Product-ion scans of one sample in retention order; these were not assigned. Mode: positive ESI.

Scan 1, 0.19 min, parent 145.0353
intense [> 50 %]: 122.0193
moderate [15–50 %]: 84.9598
faint [≤ 15 %]: 121.9661 102.9706 97.0081

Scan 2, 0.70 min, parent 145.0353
intense [> 50 %]: 122.0193
moderate [15–50 %]: 84.9598
faint [≤ 15 %]: 121.9662 104.0085 97.0076

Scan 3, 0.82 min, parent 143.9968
intense [> 50 %]: 122.0192 84.9598
moderate [15–50 %]: 120.0236 102.9701 97.0076
faint [≤ 15 %]: 121.9664 120.9806 102.0131 78.9973

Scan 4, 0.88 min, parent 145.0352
intense [> 50 %]: 122.0192
faint [≤ 15 %]: 121.9662 104.0085 97.0076 84.9597

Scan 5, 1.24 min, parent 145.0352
intense [> 50 %]: 122.0192
moderate [15–50 %]: 84.9598
faint [≤ 15 %]: 121.9662 104.0088 97.0076

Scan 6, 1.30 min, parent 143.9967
intense [> 50 %]: 122.0191 84.9597
moderate [15–50 %]: 120.0235
faint [≤ 15 %]: 121.9664 120.9809 104.0085 102.9701 102.0132 97.0076 78.9973

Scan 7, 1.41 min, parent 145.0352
intense [> 50 %]: 122.0191
faint [≤ 15 %]: 121.9661 104.0086 102.9705 97.0077 84.9598

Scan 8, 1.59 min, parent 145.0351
intense [> 50 %]: 122.0191
faint [≤ 15 %]: 121.9663 104.0086 97.0076 84.9597 78.9972

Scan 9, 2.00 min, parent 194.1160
intense [> 50 %]: 194.1170 135.0439
moderate [15–50 %]: 71.9522 58.0656
faint [≤ 15 %]: 136.0471 130.9889 129.9795 112.9785 111.9683 107.0493

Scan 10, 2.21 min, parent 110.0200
intense [> 50 %]: 87.0040
faint [≤ 15 %]: 96.0092 90.9476 88.0040 77.9989 72.9373

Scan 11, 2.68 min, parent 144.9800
intense [> 50 %]: 121.9661
moderate [15–50 %]: 62.9294
faint [≤ 15 %]: 144.9822 103.9555

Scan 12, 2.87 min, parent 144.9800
intense [> 50 %]: 121.9661
moderate [15–50 %]: 62.9295
faint [≤ 15 %]: 144.9822 103.9556

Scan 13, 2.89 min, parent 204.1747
intense [> 50 %]: 204.1748 113.9637
moderate [15–50 %]: 131.9745
faint [≤ 15 %]: 154.9906 148.1125 122.9136 72.9370 67.0602

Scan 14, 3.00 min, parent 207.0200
intense [> 50 %]: 115.9641
moderate [15–50 %]: 133.9748
faint [≤ 15 %]: 184.0019 165.1134 156.9908 148.1123 134.0953 121.0890 99.8636 57.0120

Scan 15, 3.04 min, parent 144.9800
intense [> 50 %]: 121.9661
moderate [15–50 %]: 62.9295
faint [≤ 15 %]: 144.9822 103.9556

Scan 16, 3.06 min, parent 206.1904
intense [> 50 %]: 206.1904
moderate [15–50 %]: 115.9640
faint [≤ 15 %]: 184.0019 156.9902 133.9745 126.8362 116.0528 113.9639

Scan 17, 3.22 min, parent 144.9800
intense [> 50 %]: 121.9661
moderate [15–50 %]: 62.9295
faint [≤ 15 %]: 144.9818 120.9650 103.9555

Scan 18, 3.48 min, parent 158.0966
intense [> 50 %]: 158.0966
faint [≤ 15 %]: 134.9869 117.9594 102.0919 59.0499

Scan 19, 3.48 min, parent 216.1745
intense [> 50 %]: 153.9373
moderate [15–50 %]: 186.8584 160.1142 135.9737 135.9264 121.0887 82.0336 79.9007

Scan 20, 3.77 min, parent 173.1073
intense [> 50 %]: 173.1064
faint [≤ 15 %]: 149.9593 128.9069

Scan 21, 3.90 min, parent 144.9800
intense [> 50 %]: 121.9661
moderate [15–50 %]: 62.9294
faint [≤ 15 %]: 144.9822 120.9649 103.9556

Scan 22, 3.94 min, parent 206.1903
intense [> 50 %]: 206.1902 115.9640
moderate [15–50 %]: 133.9744
faint [≤ 15 %]: 184.0009 165.9914 162.8429 134.8499 134.0963 116.9715 105.0725

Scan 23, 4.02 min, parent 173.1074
intense [> 50 %]: 173.1068
faint [≤ 15 %]: 137.9503 86.9727

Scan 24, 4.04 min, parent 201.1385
intense [> 50 %]: 201.1381
moderate [15–50 %]: 200.1428

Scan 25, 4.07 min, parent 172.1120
intense [> 50 %]: 172.1122
moderate [15–50 %]: 89.0710
faint [≤ 15 %]: 116.9719 72.0446 55.0545

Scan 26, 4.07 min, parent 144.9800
intense [> 50 %]: 121.9661
moderate [15–50 %]: 62.9295
faint [≤ 15 %]: 144.9823 120.9649 103.9555

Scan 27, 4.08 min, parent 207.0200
intense [> 50 %]: 115.9641
moderate [15–50 %]: 133.9747
faint [≤ 15 %]: 184.0019 165.9910 156.9918 116.9724

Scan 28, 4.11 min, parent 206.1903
intense [> 50 %]: 206.1903 115.9641
moderate [15–50 %]: 133.9744
faint [≤ 15 %]: 184.0013 165.9910 156.9904 116.9717

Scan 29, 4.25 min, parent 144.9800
intense [> 50 %]: 121.9660
moderate [15–50 %]: 62.9294
faint [≤ 15 %]: 144.9822 120.9649 103.9555

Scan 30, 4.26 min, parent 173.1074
intense [> 50 %]: 173.1065
faint [≤ 15 %]: 87.0191 54.9952

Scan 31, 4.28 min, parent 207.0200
intense [> 50 %]: 115.9640
moderate [15–50 %]: 133.9743
faint [≤ 15 %]: 184.0015 165.9908 156.9909

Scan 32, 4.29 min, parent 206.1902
intense [> 50 %]: 206.1903 115.9640
moderate [15–50 %]: 133.9744
faint [≤ 15 %]: 184.0013 165.9911 156.9904 116.9717 116.9142

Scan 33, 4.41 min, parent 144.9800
intense [> 50 %]: 121.9661
moderate [15–50 %]: 62.9295
faint [≤ 15 %]: 144.9823 120.9648 103.9556

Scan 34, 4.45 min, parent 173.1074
intense [> 50 %]: 173.1066
faint [≤ 15 %]: 130.0244 118.9679 91.1233 87.0190 75.0201 54.0827

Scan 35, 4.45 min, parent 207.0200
intense [> 50 %]: 115.9641
moderate [15–50 %]: 133.9743
faint [≤ 15 %]: 184.0014 165.9910 156.9911 116.9716

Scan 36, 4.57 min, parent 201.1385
intense [> 50 %]: 201.1383
faint [≤ 15 %]: 160.0624 159.0777 117.9597 105.9482 98.0947 78.8733 64.0933

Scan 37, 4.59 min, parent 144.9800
intense [> 50 %]: 121.9661
moderate [15–50 %]: 103.9555 62.9295
faint [≤ 15 %]: 144.9822 120.9649

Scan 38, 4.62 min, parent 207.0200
intense [> 50 %]: 115.9640
moderate [15–50 %]: 133.9744
faint [≤ 15 %]: 184.0014 165.9907 156.9906 116.9720

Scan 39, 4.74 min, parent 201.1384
intense [> 50 %]: 201.1381
faint [≤ 15 %]: 175.0513 117.9595 54.0178

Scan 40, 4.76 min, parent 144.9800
intense [> 50 %]: 121.9661
moderate [15–50 %]: 62.9294
faint [≤ 15 %]: 144.9823 103.9554

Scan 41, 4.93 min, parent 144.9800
intense [> 50 %]: 121.9661
moderate [15–50 %]: 62.9294
faint [≤ 15 %]: 144.9823 120.9650 103.9554

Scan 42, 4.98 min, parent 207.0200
intense [> 50 %]: 115.9640
moderate [15–50 %]: 133.9745
faint [≤ 15 %]: 184.0016 165.9908 116.9719

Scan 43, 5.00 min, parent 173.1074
intense [> 50 %]: 173.1067
faint [≤ 15 %]: 89.0710

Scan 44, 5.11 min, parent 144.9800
intense [> 50 %]: 121.9661
moderate [15–50 %]: 62.9294
faint [≤ 15 %]: 144.9821 120.9648 103.9555

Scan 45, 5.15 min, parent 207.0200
intense [> 50 %]: 115.9640
moderate [15–50 %]: 133.9743
faint [≤ 15 %]: 184.0015 165.9906 116.9721

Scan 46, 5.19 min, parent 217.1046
intense [> 50 %]: 217.1048
faint [≤ 15 %]: 140.8935 105.1206 87.9771 84.0979

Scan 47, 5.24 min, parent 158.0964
intense [> 50 %]: 158.0964
moderate [15–50 %]: 90.9769
faint [≤ 15 %]: 122.9474 117.9598 115.9641 102.0917

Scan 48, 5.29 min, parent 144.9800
intense [> 50 %]: 121.9661
moderate [15–50 %]: 62.9294
faint [≤ 15 %]: 144.9818 103.9556

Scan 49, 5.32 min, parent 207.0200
intense [> 50 %]: 115.9641
moderate [15–50 %]: 133.9746
faint [≤ 15 %]: 184.0017 165.9915 142.9746 116.9720

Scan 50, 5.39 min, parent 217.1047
intense [> 50 %]: 217.1048
faint [≤ 15 %]: 188.8915

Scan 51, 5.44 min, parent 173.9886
intense [> 50 %]: 167.8194 132.0808 87.9771 79.0629 64.9526 59.0494

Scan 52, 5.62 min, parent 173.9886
intense [> 50 %]: 155.0333 132.0806

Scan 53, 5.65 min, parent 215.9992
intense [> 50 %]: 87.9770
moderate [15–50 %]: 173.9888
faint [≤ 15 %]: 181.1740

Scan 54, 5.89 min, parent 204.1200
intense [> 50 %]: 113.9637
moderate [15–50 %]: 131.9742
faint [≤ 15 %]: 187.0981 163.0978 162.1028 154.9902 122.0712 112.9666 72.9373

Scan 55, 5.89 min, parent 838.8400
intense [> 50 %]: 226.9514
moderate [15–50 %]: 158.9641 90.9768
faint [≤ 15 %]: 733.7589 483.0967 462.0560 447.5256 430.9144 362.9277 124.0812

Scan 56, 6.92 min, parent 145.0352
intense [> 50 %]: 122.0191
faint [≤ 15 %]: 126.9556 121.9660 97.0076 84.9597

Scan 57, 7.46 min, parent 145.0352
intense [> 50 %]: 122.0192
moderate [15–50 %]: 84.9598
faint [≤ 15 %]: 121.9661 104.0089 102.9703 97.0076

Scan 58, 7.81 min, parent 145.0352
intense [> 50 %]: 122.0191
faint [≤ 15 %]: 121.9662 104.0086 97.0075 84.9597 78.9969

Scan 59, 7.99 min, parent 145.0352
intense [> 50 %]: 122.0192
faint [≤ 15 %]: 121.9660 97.0076 84.9598 62.9292

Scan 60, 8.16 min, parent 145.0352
intense [> 50 %]: 122.0192
faint [≤ 15 %]: 121.9661 97.0076 84.9598

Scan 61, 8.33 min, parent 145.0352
intense [> 50 %]: 122.0192
moderate [15–50 %]: 84.9597
faint [≤ 15 %]: 121.9661 104.0086 102.9704 97.0076 78.9971

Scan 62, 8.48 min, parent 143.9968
intense [> 50 %]: 122.0192 84.9598
moderate [15–50 %]: 120.0235
faint [≤ 15 %]: 121.9661 120.9808 102.9701 102.0131 97.0076 78.9972

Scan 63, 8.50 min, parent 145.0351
intense [> 50 %]: 122.0191
moderate [15–50 %]: 84.9598
faint [≤ 15 %]: 121.9662 104.0089 97.0077

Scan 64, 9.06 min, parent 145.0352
intense [> 50 %]: 122.0192
moderate [15–50 %]: 84.9597
faint [≤ 15 %]: 121.9661 104.0087 97.0076

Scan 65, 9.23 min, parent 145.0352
intense [> 50 %]: 122.0192
moderate [15–50 %]: 84.9596
faint [≤ 15 %]: 121.9660 104.0087 97.0077 78.9973

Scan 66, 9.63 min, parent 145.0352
intense [> 50 %]: 122.0192
moderate [15–50 %]: 84.9598
faint [≤ 15 %]: 145.0352 121.9662 104.0085 97.0076

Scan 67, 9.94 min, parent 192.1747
intense [> 50 %]: 192.1745
moderate [15–50 %]: 133.0647
faint [≤ 15 %]: 175.0980 156.1854 123.0731 113.9134 94.1293 67.0570 58.0656 57.0349 55.0450

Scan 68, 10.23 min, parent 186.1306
intense [> 50 %]: 163.1147 122.9641 93.0367 79.0214
moderate [15–50 %]: 186.1270 163.9880 145.1039 121.9665 95.0162 88.0219 75.0262 61.0109
faint [≤ 15 %]: 145.9809 129.9742 120.9650 120.0334 83.0859

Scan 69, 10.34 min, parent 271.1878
intense [> 50 %]: 271.1878 254.2475
moderate [15–50 %]: 100.0755
faint [≤ 15 %]: 202.0000 167.1145 131.1124 86.0601 77.9052

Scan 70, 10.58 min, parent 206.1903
intense [> 50 %]: 206.1903 115.9640 113.9637
moderate [15–50 %]: 133.9742 132.9758 131.9743 114.9655
faint [≤ 15 %]: 184.0014 165.9913 159.9672 156.9906 155.9912 154.9903 116.9720 116.0529 90.9479 72.9374

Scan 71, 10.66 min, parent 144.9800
intense [> 50 %]: 121.9661
moderate [15–50 %]: 62.9294
faint [≤ 15 %]: 144.9820 103.9555

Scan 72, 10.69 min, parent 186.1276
intense [> 50 %]: 186.1278
faint [≤ 15 %]: 144.9834 122.9645 121.9665 120.9647 115.0715 88.0217

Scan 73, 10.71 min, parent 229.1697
intense [> 50 %]: 229.1695
faint [≤ 15 %]: 59.0366

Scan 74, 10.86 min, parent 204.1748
intense [> 50 %]: 204.1748
moderate [15–50 %]: 131.9745 113.9637
faint [≤ 15 %]: 174.1262 154.9904 148.1123 134.0963 93.8719 90.9483 72.9374

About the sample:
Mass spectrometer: Q Exactive
Run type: blank
Method: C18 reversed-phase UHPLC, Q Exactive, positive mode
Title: SEED - Rat Cecum
Tags: SEED, CMI, rat, cecum
